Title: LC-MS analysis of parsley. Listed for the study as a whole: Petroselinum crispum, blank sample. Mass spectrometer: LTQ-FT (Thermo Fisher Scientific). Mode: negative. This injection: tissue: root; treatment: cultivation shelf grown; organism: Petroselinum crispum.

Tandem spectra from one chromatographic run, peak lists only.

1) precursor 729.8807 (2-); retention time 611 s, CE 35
273.103|0.098
386.967|0.137
388.099|0.038
500.885|0.585
501.983|0.356
614.923|1.000
615.858|0.909
646.022|0.023
654.929|0.026
656.053|0.241
673.984|0.061
683.136|0.031
683.949|0.078

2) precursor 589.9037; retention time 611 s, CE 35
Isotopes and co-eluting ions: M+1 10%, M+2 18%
272.991|0.531
413.005|0.219
419.707|0.133
463.872|0.188
475.820|0.639
518.024|0.037
538.978|0.120
543.043|0.515
544.845|0.258
549.306|0.073
562.000|1.000
563.058|0.253
568.446|0.303

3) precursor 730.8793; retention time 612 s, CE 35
273.050|0.095
273.914|0.030
275.018|0.037
386.976|0.081
388.012|0.053
389.003|0.051
500.904|0.295
501.944|0.238
502.979|0.492
614.867|0.212
615.844|0.375
616.813|1.000
656.971|0.032

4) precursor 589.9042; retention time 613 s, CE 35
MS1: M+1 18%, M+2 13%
174.964|0.131
433.253|0.141
515.896|0.100
527.921|0.169
543.402|0.224
544.091|1.000
549.613|0.154
552.321|0.087
561.850|0.195
563.212|0.118

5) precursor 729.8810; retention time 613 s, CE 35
273.003|0.052
274.155|0.041
386.986|0.154
387.986|0.048
500.913|0.621
501.869|0.481
609.941|0.025
614.849|0.946
615.938|1.000
627.980|0.028
655.973|0.176
656.930|0.067
673.778|0.077
684.003|0.025

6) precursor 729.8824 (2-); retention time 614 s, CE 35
273.072|0.092
274.003|0.054
386.849|0.180
387.926|0.109
500.872|0.798
501.955|0.547
614.797|0.973
615.836|1.000
628.066|0.022
655.094|0.048
655.984|0.165
657.003|0.060
673.977|0.035
674.971|0.036
683.803|0.058

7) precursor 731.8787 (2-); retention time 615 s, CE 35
273.069|0.078
274.091|0.080
386.965|0.054
388.013|0.052
389.010|0.073
500.812|0.149
501.908|0.344
502.905|0.411
503.973|0.411
615.956|0.386
616.920|0.477
617.824|1.000
657.890|0.117
676.133|0.039
685.867|0.061
1074.100|0.057
1075.586|0.053
1189.799|0.090

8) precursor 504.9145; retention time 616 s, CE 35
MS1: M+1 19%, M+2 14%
159.001|0.026
272.973|0.159
274.009|0.241
275.020|0.418
275.979|0.122
277.044|0.069
386.973|0.029
388.067|0.319
388.974|0.697
389.964|1.000
391.009|0.494
457.926|0.029
458.916|0.142
459.959|0.049
487.015|0.166

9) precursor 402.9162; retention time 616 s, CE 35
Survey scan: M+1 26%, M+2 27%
272.938|0.038
288.925|1.000

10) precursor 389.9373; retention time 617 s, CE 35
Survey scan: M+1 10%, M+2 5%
273.015|0.287
274.052|0.447
275.001|1.000
275.981|0.472
345.850|0.146

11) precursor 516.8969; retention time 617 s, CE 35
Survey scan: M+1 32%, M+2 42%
272.974|0.025
275.005|0.056
288.941|0.096
290.083|0.022
291.043|0.053
402.971|0.398
404.071|0.169
405.007|1.000

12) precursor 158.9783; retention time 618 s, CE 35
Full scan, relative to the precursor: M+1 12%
114.874|1.000
130.992|0.053

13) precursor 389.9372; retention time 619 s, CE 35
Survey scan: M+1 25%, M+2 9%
273.116|0.252
274.019|0.694
274.997|1.000
275.993|0.854
299.944|0.045
301.886|0.043
317.919|0.032
345.874|0.440

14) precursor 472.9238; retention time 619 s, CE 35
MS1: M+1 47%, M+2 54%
427.017|0.450
428.010|1.000

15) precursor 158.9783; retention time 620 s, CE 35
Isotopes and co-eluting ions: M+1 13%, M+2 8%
114.963|1.000
130.965|0.057

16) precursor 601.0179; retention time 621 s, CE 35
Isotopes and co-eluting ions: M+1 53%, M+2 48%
272.914|1.000
386.901|0.940
486.443|0.057
487.165|0.171
555.081|0.025
557.006|0.020

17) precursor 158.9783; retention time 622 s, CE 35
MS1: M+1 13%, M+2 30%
114.892|1.000
130.981|0.065

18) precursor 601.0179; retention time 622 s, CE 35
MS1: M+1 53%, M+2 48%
200.961|0.033
272.888|0.697
273.947|0.295
275.000|0.294
374.437|0.022
386.929|0.505
387.948|0.504
389.016|1.000
486.944|0.027
487.946|0.025
489.141|0.207
556.871|0.365
585.025|0.031

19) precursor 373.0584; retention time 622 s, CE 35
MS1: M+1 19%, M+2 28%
114.928|0.057
158.915|1.000
259.091|0.367
327.085|0.139

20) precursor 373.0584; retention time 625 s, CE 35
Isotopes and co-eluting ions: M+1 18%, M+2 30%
114.936|0.089
158.898|1.000
259.118|0.436
327.054|0.133

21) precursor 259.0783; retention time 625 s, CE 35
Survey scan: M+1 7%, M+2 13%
196.129|0.054
213.026|1.000
230.982|0.198

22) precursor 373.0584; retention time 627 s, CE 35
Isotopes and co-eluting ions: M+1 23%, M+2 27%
158.973|1.000
259.044|0.359
327.177|0.142

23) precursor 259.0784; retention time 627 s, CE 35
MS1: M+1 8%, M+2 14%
196.085|0.063
213.038|1.000
231.069|0.205

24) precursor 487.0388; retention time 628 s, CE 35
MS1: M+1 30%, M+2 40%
158.974|0.051
273.014|1.000
333.100|0.051
373.065|0.035
395.236|0.036
441.004|0.054

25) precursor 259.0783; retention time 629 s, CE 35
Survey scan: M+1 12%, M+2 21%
145.158|0.021
196.064|0.067
213.071|1.000
230.991|0.197

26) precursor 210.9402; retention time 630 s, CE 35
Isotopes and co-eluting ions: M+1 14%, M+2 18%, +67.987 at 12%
164.871|1.000

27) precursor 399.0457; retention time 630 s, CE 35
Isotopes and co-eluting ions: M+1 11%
152.989|0.049
171.017|1.000
226.959|0.125
245.087|0.426
252.886|0.091
307.131|0.302
324.864|0.532
325.929|0.261
342.863|0.177
344.044|0.028
352.944|0.236
354.969|0.044
355.870|0.023
381.296|0.058

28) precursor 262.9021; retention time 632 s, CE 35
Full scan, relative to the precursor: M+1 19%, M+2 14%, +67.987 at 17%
216.876|1.000

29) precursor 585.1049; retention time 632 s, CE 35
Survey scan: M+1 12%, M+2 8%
195.097|0.057
292.822|0.068
401.670|0.042
437.680|0.116
438.968|1.000
456.445|0.053
485.097|0.246
486.926|0.062
487.951|0.048
499.236|0.033
500.470|0.257
501.165|0.898
510.844|0.096
516.919|0.213
539.089|0.049
540.797|0.227
541.896|0.134
566.969|0.053

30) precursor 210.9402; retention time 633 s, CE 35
164.865|1.000

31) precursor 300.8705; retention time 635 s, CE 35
217.011|0.022
254.881|1.000

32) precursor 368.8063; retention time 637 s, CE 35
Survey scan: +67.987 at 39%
232.965|1.000
270.944|0.027

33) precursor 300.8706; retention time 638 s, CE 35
216.997|0.022
254.941|1.000

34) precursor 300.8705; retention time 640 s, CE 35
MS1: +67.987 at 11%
254.996|1.000

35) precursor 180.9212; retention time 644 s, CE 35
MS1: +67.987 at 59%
71.005|0.087
86.990|0.032
88.954|0.227
100.979|0.377
113.006|0.350
114.848|0.065
118.912|0.442
131.030|0.166
142.957|0.102
149.125|0.107
161.042|0.051
163.008|1.000

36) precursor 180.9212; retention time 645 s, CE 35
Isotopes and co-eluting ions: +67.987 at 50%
96.857|1.000

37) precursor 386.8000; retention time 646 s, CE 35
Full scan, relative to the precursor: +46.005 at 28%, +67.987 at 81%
302.870|1.000

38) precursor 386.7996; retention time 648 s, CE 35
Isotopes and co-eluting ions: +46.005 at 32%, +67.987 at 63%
302.934|1.000

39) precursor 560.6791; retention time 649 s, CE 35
386.810|0.052
403.014|0.027
476.676|1.000

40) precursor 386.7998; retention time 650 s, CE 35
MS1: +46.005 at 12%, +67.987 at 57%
302.894|1.000

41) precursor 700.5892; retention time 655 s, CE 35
564.744|1.000
658.611|0.024

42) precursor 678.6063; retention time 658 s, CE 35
232.846|0.029
542.823|1.000
594.844|0.023

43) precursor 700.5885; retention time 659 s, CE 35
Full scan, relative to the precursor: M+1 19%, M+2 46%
564.715|1.000

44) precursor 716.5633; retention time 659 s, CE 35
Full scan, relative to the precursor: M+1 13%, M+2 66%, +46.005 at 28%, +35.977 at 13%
444.891|0.024
580.812|1.000

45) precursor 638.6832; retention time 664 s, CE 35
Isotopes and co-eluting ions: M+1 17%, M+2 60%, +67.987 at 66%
470.626|0.181
554.582|1.000

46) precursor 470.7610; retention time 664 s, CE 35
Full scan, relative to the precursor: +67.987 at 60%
302.951|0.052
386.725|1.000

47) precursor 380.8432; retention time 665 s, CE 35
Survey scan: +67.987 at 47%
128.949|0.043
212.763|0.049
268.157|0.032
296.712|1.000

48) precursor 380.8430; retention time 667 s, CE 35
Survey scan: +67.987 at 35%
128.900|0.099
296.174|0.092
296.854|1.000

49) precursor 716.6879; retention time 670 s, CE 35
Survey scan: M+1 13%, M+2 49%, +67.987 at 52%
212.769|0.026
296.699|0.086
380.006|0.021
464.392|0.283
482.584|0.024
496.123|0.023
513.125|0.046
548.418|0.912
550.785|0.181
554.791|0.117
580.600|0.119
602.071|0.040
615.201|0.021
625.709|0.088
632.430|1.000
633.092|0.282
656.426|0.032
670.112|0.260

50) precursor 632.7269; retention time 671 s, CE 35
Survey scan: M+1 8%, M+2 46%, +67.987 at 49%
268.062|0.021
378.076|0.072
380.742|0.450
412.291|0.024
442.984|0.033
464.261|0.314
464.867|0.203
470.797|0.115
488.572|0.075
522.378|0.020
523.050|0.021
542.656|0.087
548.407|1.000
567.635|0.021
568.804|0.067
586.552|0.090

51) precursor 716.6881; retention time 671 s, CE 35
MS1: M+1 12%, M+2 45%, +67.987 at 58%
296.892|0.053
464.531|0.592
477.149|0.059
548.288|0.836
550.963|0.045
560.243|0.046
572.864|0.203
586.713|0.187
589.250|0.067
609.809|0.067
630.899|0.085
632.243|1.000
632.868|0.676
652.164|0.073
656.694|0.089
668.519|0.062
670.729|0.293
699.079|0.053

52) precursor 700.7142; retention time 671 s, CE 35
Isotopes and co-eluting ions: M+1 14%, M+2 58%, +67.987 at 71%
380.850|0.116
436.857|0.081
448.189|0.189
448.794|0.191
469.056|0.050
518.035|0.065
532.511|0.764
534.685|0.053
536.462|0.132
544.469|0.080
548.615|0.187
564.739|0.099
567.728|0.039
606.696|0.057
610.782|0.112
616.594|1.000
628.497|0.058
654.610|0.046

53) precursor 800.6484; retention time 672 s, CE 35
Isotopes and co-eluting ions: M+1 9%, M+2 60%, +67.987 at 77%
296.959|0.021
380.727|0.091
464.526|0.441
548.446|0.686
592.576|0.022
632.483|0.964
634.670|0.136
714.467|0.029
715.780|0.245
716.569|1.000
754.506|0.047

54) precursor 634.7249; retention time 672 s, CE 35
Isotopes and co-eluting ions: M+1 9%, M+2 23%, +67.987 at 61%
296.864|0.023
464.271|0.093
466.495|0.275
548.376|0.061
550.501|1.000
588.754|0.046

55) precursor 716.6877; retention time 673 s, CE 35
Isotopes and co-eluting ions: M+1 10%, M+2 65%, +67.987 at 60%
296.828|0.082
380.708|0.159
463.965|0.036
536.648|0.045
546.512|0.023
548.501|0.911
550.708|0.033
552.023|0.046
555.048|0.024
580.393|0.034
584.815|0.022
630.787|0.093
632.537|1.000
652.498|0.031
656.632|0.034
660.260|0.025
698.723|0.032

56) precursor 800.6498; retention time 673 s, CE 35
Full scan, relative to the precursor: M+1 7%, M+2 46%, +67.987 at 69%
380.683|0.158
463.797|0.058
464.696|0.267
548.478|0.835
556.701|0.051
598.848|0.036
632.439|0.998
634.741|0.073
714.783|0.059
715.865|0.248
716.467|1.000
717.195|0.031
754.599|0.089
781.868|0.055
783.019|0.049

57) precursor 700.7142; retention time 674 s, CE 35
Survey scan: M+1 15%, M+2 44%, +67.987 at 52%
280.812|0.059
380.455|0.020
487.013|0.020
507.241|0.053
532.458|0.501
534.999|0.021
564.484|0.040
603.151|0.065
610.909|0.022
614.692|0.170
615.481|0.034
616.428|1.000
617.193|0.022
640.833|0.060
645.015|0.069
652.764|0.024
654.653|0.032
677.585|0.048

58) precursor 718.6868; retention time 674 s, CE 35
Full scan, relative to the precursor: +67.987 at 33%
380.223|0.020
382.650|0.020
466.091|0.032
466.831|0.031
518.664|0.022
548.150|0.086
548.843|0.024
550.617|0.389
552.623|0.063
598.771|0.025
632.794|0.117
633.482|0.094
634.674|1.000
662.635|0.042
672.248|0.020
682.857|0.039

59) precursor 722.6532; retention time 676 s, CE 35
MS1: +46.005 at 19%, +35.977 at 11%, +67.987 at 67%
554.659|0.060
592.626|0.167
638.464|0.436
676.505|1.000
704.746|0.042

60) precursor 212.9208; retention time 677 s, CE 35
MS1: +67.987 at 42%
128.834|1.000
